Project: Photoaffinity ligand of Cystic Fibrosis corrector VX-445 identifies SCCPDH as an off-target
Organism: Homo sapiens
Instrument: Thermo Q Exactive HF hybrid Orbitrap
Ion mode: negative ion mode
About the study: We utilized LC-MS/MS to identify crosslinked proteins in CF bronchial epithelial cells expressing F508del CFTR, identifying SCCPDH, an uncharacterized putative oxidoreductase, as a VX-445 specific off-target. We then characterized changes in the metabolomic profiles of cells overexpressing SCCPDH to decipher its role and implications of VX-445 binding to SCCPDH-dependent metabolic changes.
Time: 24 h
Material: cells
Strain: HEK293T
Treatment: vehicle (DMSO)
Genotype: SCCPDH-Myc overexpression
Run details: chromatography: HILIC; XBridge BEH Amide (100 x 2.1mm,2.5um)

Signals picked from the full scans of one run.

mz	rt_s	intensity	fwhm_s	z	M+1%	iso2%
321.018	266	2.5e4	7	-	-	-
217.012	266	2.3e4	8	-	-	-
154.947	266	2.3e4	6	-	-	-
87.972	266	2.3e4	7	-	-	-
236.929	266	2.2e4	4	-	-	-
162.834	266	6.0e4	5	-	-	-
162.835	266	5.6e4	9	-	-	-
334.997	266	4.6e4	7	-	-	-
154.868	266	3.3e4	10	-	-	-
463.022	266	2.9e4	6	-	-	-
157.862	266	2.7e4	11	-	-	-
176.836	266	2.4e4	9	-	-	-
409.014	266	2.2e4	6	-	-	-
265.851	266	2.1e4	6	-	-	-
134.865	267	1.3e5	13	-	-	-
155.865	267	1.3e5	9	-	-	-
78.959	267	1.2e5	11	-	-	-
136.862	267	1.0e5	10	-	-	-
197.802	267	5.8e4	9	-	-	-
211.874	267	3.6e4	13	-	-	-
180.859	267	2.8e4	11	-	-	-
445.031	267	2.6e4	11	-	-	-
142.972	267	2.6e4	7	-	-	-
299.819	267	2.4e4	4	-	-	-
435.008	267	2.2e4	2	-	-	-
182.987	267	2.1e4	2	-	-	-
145.013	267	2.1e4	6	-	-	-
168.835	267	5.8e4	5	-	-	-
346.055	267	3.1e4	11	-	-	-
268.901	267	2.3e4	7	-	-	-
84.009	267	2.1e4	10	-	-	-
174.860	267	2.1e4	7	-	-	-
267.010	267	5.2e4	12	-	-	-
230.988	267	2.5e4	4	-	-	-
219.845	267	2.0e5	13	-	-	-
147.029	267	1.5e5	8	-	-	-
221.842	267	1.4e5	12	-	-	-
260.816	267	5.9e4	12	-	-	-
191.816	267	4.4e4	8	-	-	-
367.003	267	3.9e4	9	-	-	-
302.991	267	3.9e4	6	-	-	-
286.996	267	2.6e4	6	-	-	-
281.025	267	2.5e4	11	-	-	-
314.990	267	2.2e4	1	-	-	-
317.830	268	4.8e4	9	-	-	-
82.954	268	2.9e4	3	-	-	-
140.975	268	2.5e4	7	-	-	-
557.024	268	2.4e4	3	-	-	-
138.859	268	2.2e4	8	-	-	-
212.997	268	2.1e4	8	-	-	-
166.017	268	1.3e5	9	-	-	-
335.796	268	3.1e4	9	-	-	-
352.988	268	2.4e4	3	-	-	-
172.831	268	2.4e4	7	-	-	-
247.000	268	2.2e4	4	-	-	-
160.837	268	5.0e4	2	-	-	-
331.022	268	3.6e4	8	-	-	-
130.888	268	3.1e4	6	-	-	-
172.957	268	2.3e4	2	-	-	-
163.839	268	2.2e5	14	-	-	-
128.891	268	3.2e4	8	-	-	-
208.984	268	2.1e4	6	-	-	-
168.831	269	1.5e5	13	-	-	-
199.810	269	2.3e4	1	-	-	-
171.845	269	2.3e4	11	-	-	-
258.819	269	1.6e5	12	-	-	-
253.827	269	1.5e5	12	-	-	-
174.839	269	6.3e4	11	-	-	-
129.018	269	3.8e4	4	-	-	-
213.871	269	2.6e4	9	-	-	-
159.844	269	2.1e5	8	-	-	-
132.945	269	1.2e5	11	-	-	-
174.828	269	2.4e4	3	-	-	-
119.907	269	2.2e4	4	-	-	-
201.032	270	2.3e4	4	-	-	-
70.946	270	1.2e5	5	-	-	-
170.829	270	3.2e4	13	-	-	-
453.018	270	2.1e4	6	-	-	-
261.892	270	3.6e4	4	-	-	-
256.994	270	3.6e4	4	-	-	-
195.814	270	1.3e5	1	-	-	-
72.943	270	9.5e4	7	-	-	-
197.813	270	7.3e4	4	-	-	-
150.886	270	5.9e4	5	-	-	-
263.889	270	2.7e4	2	-	-	-
118.899	270	2.3e4	15	-	-	-
74.940	270	2.1e4	5	-	-	-
96.922	271	8.2e4	8	-	-	-
199.035	271	5.8e4	4	-	-	-
258.991	271	2.4e4	3	-	-	-
123.876	271	2.1e4	3	-	-	-
118.000	271	1.2e5	4	-	-	-
197.802	271	7.1e4	6	-	-	-
152.883	271	4.9e4	6	-	-	-
128.891	271	2.4e4	3	-	-	-
268.801	271	2.3e4	6	-	-	-
112.985	271	1.9e5	1	-	-	-
116.003	271	1.9e5	4	-	-	-
197.038	271	5.3e4	4	-	-	-
280.070	271	4.7e4	3	-	-	-
278.073	271	3.4e4	4	-	-	-
254.997	271	2.6e4	4	-	-	-
217.865	271	2.4e4	6	-	-	-
223.899	271	4.6e4	16	-	-	-
161.849	271	4.5e4	3	-	-	-
203.844	271	2.7e4	4	-	-	-
282.067	271	2.6e4	3	-	-	-
151.980	271	2.5e4	4	-	-	-
125.872	272	2.3e5	4	-	-	-
127.869	272	1.6e5	3	-	-	-
179.840	272	1.6e5	3	-	-	-
209.833	272	1.2e5	3	-	-	-
203.798	272	9.0e4	10	-	-	-
183.834	272	5.5e4	2	-	-	-
163.846	272	4.5e4	3	-	-	-
215.868	272	3.8e4	5	-	-	-
168.835	272	3.4e4	1	-	-	-
215.886	272	2.6e4	3	-	-	-
181.837	272	1.4e5	3	-	-	-
195.816	272	5.9e4	5	-	-	-
154.927	272	4.4e4	3	-	-	-
238.994	272	2.2e4	3	-	-	-
513.018	272	2.1e4	4	-	-	-
112.985	273	2.1e5	1	-	-	-
195.805	273	4.6e4	4	-	-	-
213.889	273	4.1e4	3	-	-	-
129.866	273	2.2e4	4	-	-	-
197.813	273	5.9e4	3	-	-	-
439.684	273	2.6e4	3	-	-	-
443.678	273	2.1e4	2	-	-	-
162.841	273	1.6e5	2	-	-	-
441.681	273	3.3e4	3	-	-	-
315.833	275	4.8e4	4	-	-	-
317.830	275	4.3e4	4	-	-	-
126.880	276	3.6e4	5	-	-	-
128.877	276	2.8e4	5	-	-	-
102.956	276	4.1e4	5	-	-	-
170.870	276	2.5e4	5	-	-	-
119.946	276	2.4e4	7	-	-	-
189.857	276	5.7e4	6	-	-	-
187.860	277	1.0e5	5	-	-	-
136.862	277	7.7e4	9	-	-	-
141.867	277	3.3e4	5	-	-	-
146.938	277	4.2e4	16	-	-	-
267.997	279	3.0e4	6	-	-	-
246.015	279	3.2e4	7	-	-	-
278.026	280	3.7e4	6	-	-	-
287.981	280	2.5e4	5	-	-	-
106.040	280	4.0e4	1	-	-	-
190.060	280	2.4e4	6	-	-	-
170.045	280	4.5e4	6	-	-	-
277.952	280	2.3e4	4	-	-	-
128.034	281	1.4e5	7	-	-	-
144.066	281	7.4e4	6	-	-	-
421.084	281	2.7e4	4	-	-	-
102.056	281	2.3e4	6	-	-	-
210.038	281	5.4e4	6	-	-	-
399.102	281	3.7e4	4	-	-	-
256.044	281	3.7e4	6	-	-	-
326.049	281	2.1e4	3	-	-	-
182.990	282	3.7e4	6	-	-	-
71.014	282	2.5e4	6	-	-	-
273.034	282	2.1e4	6	-	-	-
282.979	282	2.2e4	5	-	-	-
599.321	283	2.3e5	6	1	31	7
271.062	286	1.3e5	8	-	-	-
597.305	286	5.2e4	5	1	27	-
142.050	287	2.4e4	6	-	-	-
301.011	287	2.4e4	15	-	-	-
342.076	287	3.4e4	12	-	-	-
236.999	287	2.4e4	21	-	-	-
435.192	287	1.1e5	7	-	-	-
503.180	288	2.6e4	8	-	-	-
127.000	288	2.6e4	9	-	-	-
465.017	288	2.9e4	25	-	-	-
331.022	288	2.5e4	13	-	-	-
208.984	288	2.2e4	25	-	-	-
271.070	288	3.1e4	9	-	-	-
487.020	288	2.6e4	27	-	-	-
320.997	288	2.4e4	26	-	-	-
419.032	288	2.2e4	16	-	-	-
341.004	288	4.6e4	40	-	-	-
128.996	288	3.0e4	10	-	-	-
254.990	288	2.2e4	23	-	-	-
116.050	289	6.3e4	8	-	-	-
207.107	289	5.4e4	8	-	-	-
291.007	289	5.3e4	19	-	-	-
129.018	289	1.4e5	8	-	-	-
432.173	289	4.4e4	6	-	-	-
299.016	289	3.5e4	12	-	-	-
188.997	289	3.4e4	30	-	-	-
192.989	289	2.9e4	36	-	-	-
136.964	289	2.4e4	10	-	-	-
217.012	289	2.3e4	8	-	-	-
274.089	289	1.9e5	10	-	-	-
267.010	289	4.8e4	11	-	-	-
203.082	289	2.2e5	8	1	12	-
571.289	289	6.7e4	4	1	27	-
264.060	289	4.9e4	9	-	-	-
409.217	289	4.3e4	5	-	-	-
